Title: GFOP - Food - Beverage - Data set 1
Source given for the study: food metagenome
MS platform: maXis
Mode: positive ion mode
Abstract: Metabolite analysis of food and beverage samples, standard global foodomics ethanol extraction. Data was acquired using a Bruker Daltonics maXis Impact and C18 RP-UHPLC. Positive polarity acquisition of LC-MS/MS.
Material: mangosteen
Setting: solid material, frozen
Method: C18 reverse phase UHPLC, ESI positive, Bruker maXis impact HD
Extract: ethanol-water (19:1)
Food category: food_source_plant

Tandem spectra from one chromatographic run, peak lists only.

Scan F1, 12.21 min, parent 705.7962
strong (>30%): 365.1065 705.7969
medium (5-30%): 185.0427 203.0561 366.1100 481.8085 533.3302 539.3414
weak (<5%): 367.1200 423.2623 481.3106 511.3253 551.3153 591.3737 690.1308

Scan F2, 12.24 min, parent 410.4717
strong (>30%): 410.4731
medium (5-30%): 150.0574 152.0687 192.1043

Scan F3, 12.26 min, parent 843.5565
strong (>30%): 583.3050 843.5510
medium (5-30%): 323.0539 365.1066 582.1619 583.1541 584.3079 585.3156 682.6414
weak (<5%): 324.0554 325.0617 584.1635 638.2315 664.6143 665.6281

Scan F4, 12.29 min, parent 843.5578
strong (>30%): 323.0538 583.3030 584.3071 843.5538
medium (5-30%): 365.1028 582.1583 583.1619 585.3061
weak (<5%): 324.0604 325.0679 366.1094 455.0746 583.2235 584.1681 682.6288

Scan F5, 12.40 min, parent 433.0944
strong (>30%): 203.0539 365.1058
medium (5-30%): 173.0209 185.0419 366.1116
weak (<5%): 172.0401 186.0452 367.1154

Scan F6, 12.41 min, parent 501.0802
strong (>30%): 203.0530 365.1059
medium (5-30%): 185.0417 366.1072
weak (<5%): 199.0020

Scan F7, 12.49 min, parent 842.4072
strong (>30%): 842.4086
medium (5-30%): 323.0542 365.1069 582.1605 583.3001 584.3129 585.3196 586.3179
weak (<5%): 366.1097 387.0891 455.0721 583.1664 584.1938

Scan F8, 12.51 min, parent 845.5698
strong (>30%): 842.4086 845.5689
medium (5-30%): 323.0535 582.1573 583.3030 584.3077 585.3199 586.3215 843.4112 843.5527
weak (<5%): 365.1046 583.1562 583.2191 584.1629 587.3291 788.3674 842.2922 844.0543

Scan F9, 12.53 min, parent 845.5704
strong (>30%): 842.4126 845.5681
medium (5-30%): 323.0498 365.1049 582.1624 583.3026 584.3071 585.3196 586.3219 843.4103 843.5568
weak (<5%): 324.0542 366.1126 528.1208 583.1623 584.1697 587.3209 788.3685 789.3754 844.0546

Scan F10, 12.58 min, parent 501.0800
strong (>30%): 365.1078
medium (5-30%): 185.0398 203.0517 366.1091
weak (<5%): 162.0518

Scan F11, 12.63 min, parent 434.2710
strong (>30%): 203.0518 365.1062
medium (5-30%): 173.0213 185.0430 366.1122 367.1065
weak (<5%): 204.0560 365.0472

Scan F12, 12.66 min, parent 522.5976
strong (>30%): 522.5964
medium (5-30%): 365.1078

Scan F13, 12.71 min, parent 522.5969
strong (>30%): 522.5991
medium (5-30%): 365.1069

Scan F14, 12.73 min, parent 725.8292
strong (>30%): 725.8256
medium (5-30%): 365.1109 372.2444 429.2832 466.2988 525.3451 679.4691 685.4389 686.4408

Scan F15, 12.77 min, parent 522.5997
strong (>30%): 522.5978
medium (5-30%): 365.1141

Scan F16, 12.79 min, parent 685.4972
strong (>30%): 617.5097 618.5148
medium (5-30%): 365.1068 619.5144

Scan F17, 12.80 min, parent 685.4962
strong (>30%): 617.5119 618.5159
medium (5-30%): 619.5248 683.4341
weak (<5%): 90.9735 339.2922 365.1022

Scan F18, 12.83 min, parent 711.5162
strong (>30%): 643.5276 644.5320
medium (5-30%): 90.9769 365.1050 645.5184
weak (<5%): 361.2755 366.1105 367.1189

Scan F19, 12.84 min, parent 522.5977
strong (>30%): 522.5974
medium (5-30%): 365.1071

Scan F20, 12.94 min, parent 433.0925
strong (>30%): 203.0528 365.1058
medium (5-30%): 173.0220 185.0426 366.1088
weak (<5%): 186.0422 204.0550

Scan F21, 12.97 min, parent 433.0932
strong (>30%): 203.0528 365.1064
medium (5-30%): 173.0216 185.0419 366.1096
weak (<5%): 204.0570

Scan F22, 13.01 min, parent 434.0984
strong (>30%): 203.0525 365.1059
medium (5-30%): 173.0208 185.0422 366.1073
weak (<5%): 367.1116

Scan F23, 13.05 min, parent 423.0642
strong (>30%): 203.0524 365.1065
medium (5-30%): 185.0436 366.1107
weak (<5%): 221.0561 367.1104 421.2263

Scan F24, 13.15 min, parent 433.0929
strong (>30%): 90.9759 158.9636 203.0531 365.1053
medium (5-30%): 184.8874 185.0421 226.9508 366.1108
weak (<5%): 204.0565 252.8760 367.1115
